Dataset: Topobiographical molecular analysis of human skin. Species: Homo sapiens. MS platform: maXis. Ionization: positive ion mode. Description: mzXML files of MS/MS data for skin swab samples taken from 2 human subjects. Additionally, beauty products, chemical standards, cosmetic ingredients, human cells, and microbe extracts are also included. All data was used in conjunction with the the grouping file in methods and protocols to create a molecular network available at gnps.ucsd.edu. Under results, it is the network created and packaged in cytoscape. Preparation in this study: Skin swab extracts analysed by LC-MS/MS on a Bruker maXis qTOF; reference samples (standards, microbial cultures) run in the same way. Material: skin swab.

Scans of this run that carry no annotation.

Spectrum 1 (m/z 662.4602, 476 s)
{{365.135, 100}; {642.509, 86}; {658.534, 86}; {641.514, 84}; {145.121, 79}; {361.196, 71}; {659.532, 64}; {109.103, 54}; {337.100, 54}; {415.266, 50}; {164.915, 45}; {310.280, 45}; {345.216, 45}; {357.687, 45}}

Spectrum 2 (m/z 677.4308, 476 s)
{{365.134, 100}; {337.103, 51}; {366.136, 18}; {338.106, 9}; {163.074, 4}; {367.164, 3}; {675.484, 3}; {633.421, 3}; {339.098, 3}; {283.261, 3}; {338.848, 3}; {105.030, 3}; {283.153, 3}; {284.264, 3}}

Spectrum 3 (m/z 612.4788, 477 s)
{{595.477, 100}; {596.480, 37}; {371.227, 16}; {177.111, 15}; {133.085, 13}; {313.309, 13}; {221.137, 13}; {597.482, 9}; {357.335, 6}; {507.426, 5}; {314.313, 5}; {327.201, 4}; {265.163, 4}; {309.189, 4}}

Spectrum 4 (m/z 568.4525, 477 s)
{{551.450, 100}; {552.451, 28}; {327.199, 13}; {133.084, 11}; {313.309, 9}; {553.454, 9}; {357.336, 7}; {177.111, 7}; {328.202, 6}; {225.257, 6}; {105.032, 5}; {365.143, 4}; {467.340, 4}; {358.338, 4}}

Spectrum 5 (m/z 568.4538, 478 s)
{{551.451, 100}; {552.454, 29}; {327.201, 17}; {177.110, 13}; {313.308, 12}; {133.085, 12}; {357.334, 9}; {553.456, 5}; {221.136, 4}; {265.162, 4}; {328.202, 3}; {358.338, 3}; {269.283, 3}}

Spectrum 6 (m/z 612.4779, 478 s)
{{595.477, 100}; {596.481, 52}; {371.227, 16}; {313.309, 16}; {177.109, 14}; {221.137, 14}; {133.086, 13}; {314.310, 9}; {357.335, 9}; {265.160, 7}; {597.484, 7}; {226.253, 5}; {269.283, 5}; {507.421, 5}}

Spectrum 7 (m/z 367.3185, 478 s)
{{365.134, 100}; {147.114, 6}; {145.099, 3}; {111.114, 2}; {255.210, 2}; {241.184, 2}; {244.097, 2}}

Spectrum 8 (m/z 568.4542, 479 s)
{{551.451, 100}; {552.453, 34}; {327.199, 19}; {133.085, 15}; {177.111, 14}; {313.308, 11}; {553.454, 9}; {357.334, 8}; {221.137, 8}; {269.281, 5}; {314.311, 3}; {358.338, 3}; {225.257, 3}; {328.203, 3}}

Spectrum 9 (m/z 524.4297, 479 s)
{{507.424, 100}; {508.429, 35}; {283.173, 18}; {177.111, 11}; {313.310, 9}; {133.085, 8}; {509.430, 7}; {357.334, 4}; {265.163, 3}; {221.135, 3}; {463.399, 3}; {269.282, 3}; {284.177, 2}; {225.256, 2}}

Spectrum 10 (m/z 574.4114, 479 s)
{{337.105, 100}; {261.107, 94}; {365.135, 66}; {338.105, 49}; {281.103, 31}; {366.142, 30}; {571.394, 30}; {316.081, 27}; {221.227, 25}; {466.263, 25}; {339.104, 23}; {415.740, 23}; {516.786, 23}; {147.081, 22}}

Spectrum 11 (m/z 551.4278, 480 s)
{{133.086, 100}; {507.419, 86}; {177.112, 78}; {327.204, 68}; {414.970, 54}; {149.096, 50}; {510.011, 50}; {256.238, 46}; {147.110, 44}; {165.163, 44}; {216.951, 44}; {284.178, 44}; {313.307, 44}; {447.380, 44}}

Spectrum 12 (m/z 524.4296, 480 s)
{{507.425, 100}; {508.428, 25}; {283.174, 16}; {133.085, 9}; {177.111, 9}; {313.309, 8}; {509.428, 4}; {357.333, 4}; {284.177, 3}; {221.135, 3}}

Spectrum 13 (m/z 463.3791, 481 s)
{{239.148, 100}; {177.110, 74}; {133.085, 61}; {313.308, 48}; {225.261, 29}; {177.090, 27}; {195.115, 18}; {375.343, 18}; {155.177, 17}; {221.168, 16}; {241.153, 14}; {269.277, 14}; {443.352, 13}; {183.220, 12}}

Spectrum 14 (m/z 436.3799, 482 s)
{{419.371, 100}; {195.121, 36}; {420.375, 22}; {133.085, 12}; {177.111, 11}; {421.376, 6}; {196.126, 3}; {155.176, 3}; {313.306, 2}}

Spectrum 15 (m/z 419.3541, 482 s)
{{195.121, 100}; {133.084, 81}; {177.110, 27}; {183.212, 13}; {313.313, 13}; {225.256, 11}; {111.112, 11}; {127.146, 10}; {125.131, 9}; {210.092, 8}; {417.270, 8}; {157.083, 8}; {117.089, 8}; {134.090, 8}}

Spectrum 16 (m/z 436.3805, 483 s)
{{419.371, 100}; {195.121, 33}; {420.374, 24}; {133.085, 13}; {177.111, 8}; {313.308, 4}; {421.377, 4}; {196.125, 4}; {151.094, 2}}

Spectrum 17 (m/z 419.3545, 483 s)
{{195.120, 100}; {133.084, 45}; {177.109, 32}; {313.309, 20}; {225.256, 14}; {178.114, 10}; {196.124, 10}; {337.104, 8}; {127.147, 8}; {151.095, 7}; {126.134, 6}; {401.211, 6}; {105.034, 6}; {153.170, 5}}

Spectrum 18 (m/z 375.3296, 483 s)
{{151.094, 100}; {133.084, 35}; {152.098, 15}; {113.132, 13}; {141.164, 12}; {127.145, 9}; {372.202, 7}; {229.121, 7}; {155.177, 7}; {361.343, 7}; {134.084, 6}; {183.207, 6}; {107.071, 6}; {151.189, 6}}

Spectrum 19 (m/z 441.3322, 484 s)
{{197.126, 100}; {185.138, 97}; {123.111, 70}; {205.159, 70}; {239.125, 68}; {107.081, 65}; {198.133, 62}; {119.083, 59}; {438.316, 59}; {149.130, 57}; {170.102, 57}; {191.179, 57}; {267.118, 57}; {382.961, 57}}

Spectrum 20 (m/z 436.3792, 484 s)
{{419.370, 100}; {195.121, 27}; {420.379, 18}; {133.083, 16}; {196.124, 14}; {421.369, 12}; {357.332, 10}; {353.226, 9}; {313.308, 8}; {227.244, 8}; {389.290, 7}; {157.105, 7}; {225.256, 7}; {434.049, 7}}

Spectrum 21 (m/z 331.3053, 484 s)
{{149.058, 100}; {105.032, 24}; {107.067, 11}; {150.061, 8}; {267.062, 5}; {111.114, 4}; {105.850, 4}; {155.172, 4}; {148.980, 4}; {314.267, 4}; {141.164, 4}; {169.193, 4}}

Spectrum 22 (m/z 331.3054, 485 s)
{{149.059, 100}; {105.032, 22}; {150.062, 11}; {145.091, 8}; {148.083, 7}; {266.127, 7}; {95.093, 7}; {306.665, 7}; {107.070, 6}; {108.075, 6}; {106.039, 6}; {164.119, 6}; {142.996, 6}; {295.185, 5}}

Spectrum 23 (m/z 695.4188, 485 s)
{{365.133, 100}; {353.296, 35}; {459.323, 31}; {367.141, 13}; {695.428, 13}; {366.140, 13}; {177.084, 12}; {693.460, 11}; {95.048, 11}; {167.110, 10}; {171.099, 10}; {337.106, 10}; {161.090, 9}; {677.523, 9}}

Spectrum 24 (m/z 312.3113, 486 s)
{{149.056, 100}; {137.128, 32}; {310.129, 29}; {105.030, 25}; {242.287, 25}; {178.164, 24}; {221.144, 21}; {277.206, 21}; {139.981, 20}; {277.183, 20}; {163.077, 19}; {205.196, 19}; {310.308, 15}}

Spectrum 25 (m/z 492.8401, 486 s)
{{484.345, 100}; {481.866, 56}; {484.846, 44}; {482.365, 38}; {173.153, 37}; {490.385, 35}; {214.155, 33}; {243.172, 29}; {115.110, 26}; {233.168, 25}; {485.338, 17}; {490.878, 17}; {272.197, 16}; {483.384, 16}}

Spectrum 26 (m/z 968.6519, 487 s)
{{964.743, 100}; {965.734, 41}; {963.715, 31}; {366.131, 26}; {459.316, 22}; {310.917, 18}; {315.078, 18}; {923.527, 18}; {965.669, 18}; {193.130, 16}; {312.135, 16}; {203.140, 15}; {524.366, 15}; {527.357, 15}}

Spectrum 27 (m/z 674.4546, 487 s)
{{365.133, 100}; {401.215, 57}; {639.447, 47}; {383.205, 41}; {227.128, 40}; {469.352, 34}; {402.217, 28}; {337.102, 26}; {213.111, 26}; {483.365, 22}; {332.148, 16}; {343.156, 16}; {125.093, 15}; {231.125, 14}}

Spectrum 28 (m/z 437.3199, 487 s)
{{421.350, 100}; {239.150, 69}; {189.167, 65}; {419.368, 65}; {135.080, 61}; {163.140, 61}; {259.239, 55}; {107.081, 53}; {145.101, 49}; {149.131, 49}; {196.134, 49}; {121.103, 47}; {363.160, 47}; {232.140, 45}}

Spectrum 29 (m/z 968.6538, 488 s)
{{965.743, 100}; {963.716, 78}; {965.675, 63}; {173.144, 62}; {964.760, 49}; {966.699, 43}; {442.378, 38}; {105.068, 37}; {146.101, 37}; {337.110, 37}; {676.406, 37}; {366.273, 35}; {523.370, 35}; {649.877, 35}}

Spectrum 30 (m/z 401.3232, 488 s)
{{291.268, 100}; {399.309, 55}; {133.101, 49}; {292.270, 45}; {383.330, 44}; {109.062, 42}; {107.082, 37}; {95.083, 35}; {117.072, 35}; {199.141, 31}; {273.258, 31}; {121.062, 29}; {135.115, 29}; {175.116, 29}}

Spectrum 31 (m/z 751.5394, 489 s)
{{365.131, 100}; {115.111, 81}; {748.560, 52}; {337.103, 48}; {297.279, 42}; {421.357, 40}; {748.514, 37}; {749.499, 36}; {543.387, 34}; {231.194, 33}; {291.217, 33}; {115.078, 30}; {116.119, 30}; {745.546, 30}}

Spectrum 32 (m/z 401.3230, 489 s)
{{291.266, 100}; {399.307, 44}; {105.067, 38}; {399.356, 38}; {365.323, 37}; {292.268, 33}; {299.153, 32}; {384.340, 32}; {141.067, 30}; {213.007, 28}; {261.121, 26}; {145.097, 25}; {301.241, 25}; {120.046, 24}}

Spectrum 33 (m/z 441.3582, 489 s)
{{149.091, 100}; {421.368, 91}; {134.104, 80}; {303.138, 77}; {107.963, 71}; {243.210, 69}; {205.156, 66}; {215.174, 66}; {91.054, 63}; {119.086, 63}; {191.180, 63}; {405.327, 63}; {171.115, 60}; {195.116, 60}}

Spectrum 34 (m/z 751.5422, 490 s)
{{365.131, 100}; {173.150, 95}; {117.090, 77}; {233.167, 54}; {749.468, 49}; {748.596, 46}; {749.590, 44}; {337.100, 43}; {743.564, 40}; {256.136, 38}; {746.028, 38}; {663.479, 36}; {158.121, 32}; {296.097, 32}}

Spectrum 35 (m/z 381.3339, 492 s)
{{145.098, 100}; {173.128, 53}; {261.257, 52}; {105.069, 48}; {159.115, 47}; {287.272, 46}; {241.194, 42}; {187.146, 41}; {273.258, 41}; {276.274, 37}; {255.207, 36}; {131.084, 32}; {207.209, 32}; {297.253, 32}}

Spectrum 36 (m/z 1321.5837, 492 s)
{{177.091, 100}; {945.461, 54}; {383.207, 38}; {337.196, 33}; {377.194, 32}; {546.224, 32}; {1318.711, 32}; {299.192, 29}; {999.511, 26}; {405.672, 25}; {655.816, 25}; {946.434, 25}; {972.520, 25}; {1199.588, 25}}

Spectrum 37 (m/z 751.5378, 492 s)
{{749.481, 100}; {117.092, 54}; {173.152, 46}; {365.134, 43}; {115.111, 42}; {748.462, 23}; {233.178, 23}; {746.024, 20}; {749.617, 19}; {369.263, 19}; {141.112, 18}; {337.106, 16}; {154.095, 15}; {743.063, 15}}

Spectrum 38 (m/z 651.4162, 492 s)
{{337.103, 100}; {338.108, 44}; {307.181, 7}; {311.294, 7}; {146.108, 6}; {447.801, 6}; {221.139, 6}; {312.191, 5}; {339.128, 5}; {642.917, 5}; {121.103, 5}; {420.334, 5}; {243.086, 5}; {322.244, 5}}

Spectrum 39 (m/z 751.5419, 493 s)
{{749.484, 100}; {365.131, 81}; {743.059, 60}; {173.153, 60}; {115.112, 43}; {366.135, 32}; {117.088, 31}; {163.079, 28}; {231.194, 26}; {189.095, 26}; {289.241, 24}; {748.572, 24}; {101.098, 23}; {224.167, 23}}

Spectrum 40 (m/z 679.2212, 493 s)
{{365.134, 100}; {337.103, 35}; {366.135, 19}; {677.461, 8}; {338.108, 7}; {367.138, 5}; {270.223, 3}; {676.462, 3}; {165.130, 2}; {676.607, 2}; {234.180, 2}; {337.156, 2}; {513.371, 2}; {531.272, 2}}

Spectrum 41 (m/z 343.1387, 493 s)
{{163.074, 100}; {105.031, 49}; {164.077, 12}; {106.036, 8}; {140.997, 7}; {116.055, 6}; {123.118, 6}; {179.003, 5}; {267.267, 5}; {219.206, 5}; {211.163, 4}; {341.279, 4}; {341.231, 4}}

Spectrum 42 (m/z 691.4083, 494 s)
{{654.464, 100}; {415.231, 97}; {227.125, 75}; {397.216, 69}; {209.075, 66}; {653.456, 61}; {689.459, 61}; {483.370, 57}; {210.079, 43}; {365.129, 41}; {416.239, 35}; {341.229, 33}; {227.202, 29}; {253.141, 25}}

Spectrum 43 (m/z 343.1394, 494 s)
{{163.074, 100}; {105.032, 32}; {164.077, 12}; {106.041, 4}; {310.196, 4}; {237.223, 3}; {291.188, 3}; {168.055, 3}; {325.277, 3}; {340.413, 3}; {341.250, 3}}

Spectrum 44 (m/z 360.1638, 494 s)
{{163.073, 100}; {105.032, 25}; {164.076, 11}; {106.037, 4}; {165.082, 3}; {221.110, 2}}

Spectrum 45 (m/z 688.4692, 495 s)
{{415.232, 100}; {397.221, 85}; {227.127, 77}; {653.461, 69}; {483.364, 69}; {416.229, 31}; {654.464, 31}; {228.130, 29}; {125.093, 23}; {398.222, 19}; {484.372, 16}; {485.367, 12}; {171.100, 10}; {365.138, 10}}

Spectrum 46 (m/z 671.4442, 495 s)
{{415.229, 100}; {397.218, 74}; {227.126, 60}; {483.365, 59}; {653.459, 56}; {654.461, 39}; {416.236, 35}; {484.370, 34}; {398.218, 31}; {125.093, 20}; {313.273, 16}; {655.468, 15}; {669.447, 14}; {143.104, 13}}

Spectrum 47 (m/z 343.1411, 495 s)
{{163.074, 100}; {105.032, 40}; {164.080, 11}; {165.078, 11}; {106.039, 8}; {156.996, 8}; {154.094, 7}; {293.030, 6}; {271.133, 6}; {209.151, 5}; {231.241, 5}; {265.013, 5}; {299.306, 4}}

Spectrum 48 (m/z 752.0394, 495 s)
{{365.132, 100}; {715.431, 95}; {337.105, 62}; {743.547, 47}; {115.109, 44}; {716.446, 44}; {173.151, 40}; {749.364, 39}; {231.195, 34}; {749.542, 34}; {736.511, 32}; {355.277, 30}; {563.386, 30}; {748.452, 30}}

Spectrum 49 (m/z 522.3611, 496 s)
{{513.368, 100}; {510.892, 91}; {511.391, 88}; {513.870, 73}; {519.903, 58}; {173.151, 42}; {511.889, 37}; {301.216, 34}; {231.193, 33}; {272.198, 26}; {520.406, 25}; {301.721, 23}; {243.171, 22}; {298.735, 21}}

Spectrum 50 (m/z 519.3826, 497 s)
{{510.891, 100}; {511.391, 61}; {173.151, 29}; {511.896, 25}; {513.870, 24}; {513.368, 24}; {115.111, 23}; {231.193, 19}; {269.716, 16}; {430.276, 14}; {272.193, 13}; {117.090, 13}; {289.234, 13}; {449.312, 12}}

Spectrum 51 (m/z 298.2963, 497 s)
{{135.118, 100}; {219.209, 100}; {235.014, 92}; {240.274, 92}; {105.031, 88}; {177.120, 88}; {239.144, 88}; {134.121, 84}; {221.192, 84}; {170.170, 80}; {177.090, 80}; {208.867, 80}; {217.150, 80}; {257.248, 72}}

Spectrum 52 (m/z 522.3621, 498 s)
{{510.891, 100}; {511.395, 96}; {513.369, 84}; {173.152, 79}; {519.909, 63}; {519.402, 59}; {514.373, 56}; {513.868, 54}; {115.109, 50}; {520.408, 36}; {511.897, 33}; {231.193, 29}; {272.194, 29}; {243.172, 28}}

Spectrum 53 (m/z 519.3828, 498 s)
{{510.892, 100}; {513.366, 54}; {511.393, 48}; {513.874, 38}; {511.894, 28}; {173.151, 23}; {115.109, 18}; {177.087, 16}; {117.088, 13}; {214.153, 13}; {269.717, 12}; {298.737, 12}; {514.366, 12}; {233.173, 12}}

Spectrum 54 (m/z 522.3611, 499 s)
{{510.893, 100}; {173.152, 65}; {513.368, 64}; {511.390, 63}; {519.907, 56}; {519.406, 47}; {513.868, 47}; {115.110, 36}; {289.233, 28}; {520.404, 21}; {511.898, 21}; {270.217, 21}; {233.178, 17}; {272.194, 16}}

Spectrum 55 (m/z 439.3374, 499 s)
{{149.130, 100}; {163.107, 100}; {145.097, 93}; {177.131, 93}; {109.099, 90}; {147.115, 90}; {107.083, 88}; {125.097, 86}; {133.102, 83}; {124.118, 79}; {423.359, 76}; {119.087, 69}; {197.134, 64}; {269.231, 64}}

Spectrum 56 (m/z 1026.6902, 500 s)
{{1022.790, 100}; {1021.786, 55}; {1023.795, 50}; {284.259, 34}; {1023.661, 31}; {167.069, 25}; {1024.803, 25}; {564.363, 24}; {481.305, 22}; {937.172, 22}; {1024.708, 21}; {173.151, 20}; {195.150, 20}; {231.190, 20}}

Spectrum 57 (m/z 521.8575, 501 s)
{{510.889, 100}; {513.869, 59}; {513.368, 56}; {519.401, 55}; {511.394, 53}; {173.150, 38}; {519.908, 34}; {511.890, 33}; {272.193, 32}; {214.153, 24}; {233.171, 23}; {232.196, 19}; {463.344, 16}; {469.329, 15}}

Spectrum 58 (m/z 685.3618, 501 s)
{{177.083, 100}; {359.219, 91}; {545.234, 91}; {247.167, 85}; {399.170, 82}; {115.076, 79}; {367.137, 79}; {647.380, 79}; {173.149, 71}; {662.547, 71}; {682.484, 71}; {187.137, 68}; {255.198, 68}; {354.329, 68}}

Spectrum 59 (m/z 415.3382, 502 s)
{{401.219, 100}; {413.381, 97}; {396.371, 88}; {169.098, 79}; {141.093, 76}; {105.032, 73}; {135.115, 73}; {145.065, 73}; {123.085, 70}; {175.110, 70}; {277.203, 70}; {190.166, 67}; {97.096, 64}; {157.123, 64}}

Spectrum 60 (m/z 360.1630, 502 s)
{{163.074, 100}; {105.032, 26}; {164.078, 10}}
